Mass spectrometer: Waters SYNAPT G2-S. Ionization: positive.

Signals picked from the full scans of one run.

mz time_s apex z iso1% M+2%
660.488 122 1.5e3 - - -
136.039 126 6.7e3 - - -
806.507 126 4.0e3 - - -
795.626 126 3.1e3 - - -
538.161 126 1.9e3 - - -
836.236 131 1.9e3 - - -
153.066 134 2.6e3 - - -
807.513 139 2.5e3 - - -
786.509 139 2.0e3 - - -
763.511 139 1.9e3 - - -
785.451 139 1.4e3 - - -
817.624 143 3.9e3 1 64 -
842.636 143 1.8e3 - - -
844.650 143 1.7e3 - - -
813.682 148 5.0e4 1 47 -
811.666 148 5.1e3 - - -
799.667 148 3.2e3 1 45 -
840.622 148 3.2e3 1 52 -
849.445 148 2.1e3 - - -
830.512 148 1.5e3 - - -
787.666 151 3.7e4 1 50 14
815.696 151 3.4e4 1 43 13
801.681 151 8.8e3 1 47 16
785.650 151 6.7e3 1 55 -
759.634 151 4.3e3 - - -
773.653 151 2.2e3 1 52 -
825.563 151 1.8e3 - - -
731.604 155 1.8e3 - - -
424.341 155 1.6e3 - - -
703.572 160 1.3e4 1 49 16
319.115 160 2.1e3 - - -
580.355 160 1.7e3 - - -
518.305 160 1.6e3 - - -
552.237 164 3.1e3 - - -
464.279 168 1.9e4 1 24 8
779.148 168 3.1e3 1 71 -
150.055 168 2.9e3 - - -
590.193 168 2.0e3 - - -
167.084 168 1.5e3 - - -
606.293 172 4.5e3 1 31 -
169.133 172 4.2e3 - - -
538.255 172 1.6e3 - - -
705.129 177 2.5e3 1 65 65
209.154 177 2.2e3 - - -
568.337 180 3.6e4 1 33 13
544.337 180 3.5e4 1 32 -
582.293 180 3.5e3 1 43 27
781.147 180 1.8e3 1 60 -
566.319 184 1.7e3 1 55 -
361.365 184 1.7e3 - - -
762.208 184 1.6e3 - - -
548.364 184 1.5e3 - - -
590.319 189 1.6e3 - - -
520.337 193 8.3e4 1 27 -
524.369 193 7.6e4 1 26 5
522.353 193 5.0e4 1 27 -
526.291 193 1.2e4 1 30 20
546.351 193 9.8e3 1 34 -
558.293 193 7.9e3 1 30 -
542.321 193 7.2e3 1 32 -
562.324 193 7.0e3 1 32 -
385.272 193 6.7e3 1 31 -
560.308 193 5.4e3 1 22 -
226.180 193 3.7e3 - - -
362.276 193 2.3e3 - - -
540.246 193 2.1e3 - - -
506.358 193 2.0e3 - - -
458.471 193 1.6e3 - - -
564.247 193 1.6e3 - - -
502.291 197 1.2e4 1 31 12
464.264 197 7.0e3 - - -
510.354 197 3.0e3 - - -
502.327 197 2.0e3 - - -
496.338 201 3.3e5 1 24 4
534.294 201 2.4e4 1 29 11
518.319 201 1.4e4 1 26 -
478.327 201 6.8e3 1 33 -
104.107 201 4.6e3 - - -
500.276 201 2.8e3 - - -
337.274 201 2.3e3 - - -
480.276 206 1.3e5 1 27 9
494.322 206 8.6e3 1 31 -
497.302 206 3.7e3 - - -
515.284 206 2.2e3 - - -
478.291 206 2.1e3 1 27 -
227.180 206 1.7e3 - - -
115.054 206 1.5e3 - - -
520.270 210 1.9e3 1 43 -
482.359 210 1.8e3 - - -
482.322 213 6.4e3 1 25 -
480.308 213 3.0e3 - - -
465.262 213 1.7e3 - - -
651.532 218 4.7e3 - - -
653.547 218 1.6e3 - - -
788.601 218 1.4e3 - - -
627.532 222 4.2e4 1 44 17
625.515 222 5.3e3 1 52 -
810.521 222 1.8e3 1 47 -
268.103 226 4.4e4 1 11 -
136.062 226 3.5e4 1 6 -
836.540 226 1.2e4 1 45 22
812.540 226 8.7e3 1 49 19
454.291 226 6.7e3 1 26 -
194.154 226 3.3e3 - - -
436.280 226 2.0e3 - - -
599.501 230 9.1e3 1 42 -
114.066 230 5.4e3 - - -
808.509 230 3.1e3 1 57 -
313.273 230 2.4e3 1 21 -
142.086 230 1.9e3 - - -
652.535 230 1.7e3 - - -
784.510 235 2.4e3 1 46 -
813.686 235 2.0e3 - - -
688.196 235 1.7e3 - - -
550.626 235 1.6e3 - - -
725.228 235 1.4e3 1 70 -
302.196 239 6.7e3 1 23 -
835.528 239 1.6e3 - - -
267.058 239 1.6e3 - - -
560.260 242 3.0e3 1 36 13
751.230 242 1.7e3 - - -
623.504 242 1.6e3 - - -
592.208 247 2.2e4 1 27 21
576.234 247 1.4e4 1 31 19
429.238 247 1.8e3 1 35 -
413.265 247 1.8e3 - - -
514.532 247 1.6e3 - - -
166.073 247 1.4e3 - - -
337.252 251 2.7e4 1 26 4
319.241 251 1.3e4 1 29 -
536.242 251 2.5e3 - - -
179.085 251 2.2e3 - - -
293.226 251 2.1e3 - - -
208.064 251 1.6e3 - - -
152.062 251 1.5e3 - - -
254.117 251 1.5e3 - - -
462.266 255 2.1e5 1 26 8
516.297 255 7.5e4 1 28 9
498.286 255 7.2e4 1 27 9
533.323 255 4.9e4 1 29 10
554.252 255 3.9e4 1 32 19
538.278 255 1.4e4 1 33 -
209.132 255 1.3e4 1 18 -
227.143 255 4.3e3 1 21 -
183.117 255 3.5e3 - - -
199.148 255 2.9e3 1 18 -
213.164 255 2.7e3 - - -
141.070 255 2.5e3 - - -
223.148 255 2.5e3 1 17 -
211.148 255 2.4e3 - - -
155.086 255 2.4e3 - - -
157.101 255 2.4e3 - - -
169.101 255 2.3e3 - - -
237.163 255 1.9e3 1 25 -
159.117 255 1.9e3 - - -
185.132 255 1.8e3 - - -
197.132 255 1.8e3 - - -
171.117 255 1.6e3 - - -
153.069 255 1.6e3 - - -
181.101 255 1.5e3 - - -
178.078 255 1.4e3 - - -
295.205 255 1.4e3 - - -
241.159 255 1.4e3 - - -
225.163 259 2.0e3 - - -
195.116 259 1.6e3 - - -
652.335 264 1.4e4 1 38 15
142.077 264 1.7e3 - - -
137.046 267 4.9e5 1 5 1
119.035 267 1.3e4 1 8 -
110.035 267 1.1e4 1 7 -
120.019 267 1.6e3 - - -
235.013 267 1.5e3 - - -
799.245 271 6.3e3 1 79 64
518.293 271 2.3e3 - - -
175.002 276 3.9e3 - - -
159.028 276 2.5e3 - - -
171.149 276 2.5e3 - - -
188.176 276 1.5e3 - - -
160.076 279 8.4e3 - - -
311.039 279 2.4e3 - - -
240.102 284 5.8e4 1 16 2
260.185 288 3.0e3 1 20 -
684.200 292 1.7e4 1 67 -
758.219 296 2.3e4 1 70 61
446.052 296 3.5e3 - - -
444.055 296 3.1e3 - - -
338.049 296 2.4e3 - - -
499.055 296 2.2e3 - - -
448.049 296 2.2e3 - - -
340.047 296 2.1e3 - - -
501.051 296 1.6e3 - - -
391.051 296 1.6e3 - - -
832.237 300 1.5e4 1 77 72
341.017 300 2.0e3 - - -
497.059 300 1.6e3 - - -
356.069 300 1.5e3 - - -
686.199 304 9.0e3 1 44 -
377.144 304 2.6e3 1 23 -
353.247 304 1.6e3 1 36 -
234.963 316 2.1e3 - - -
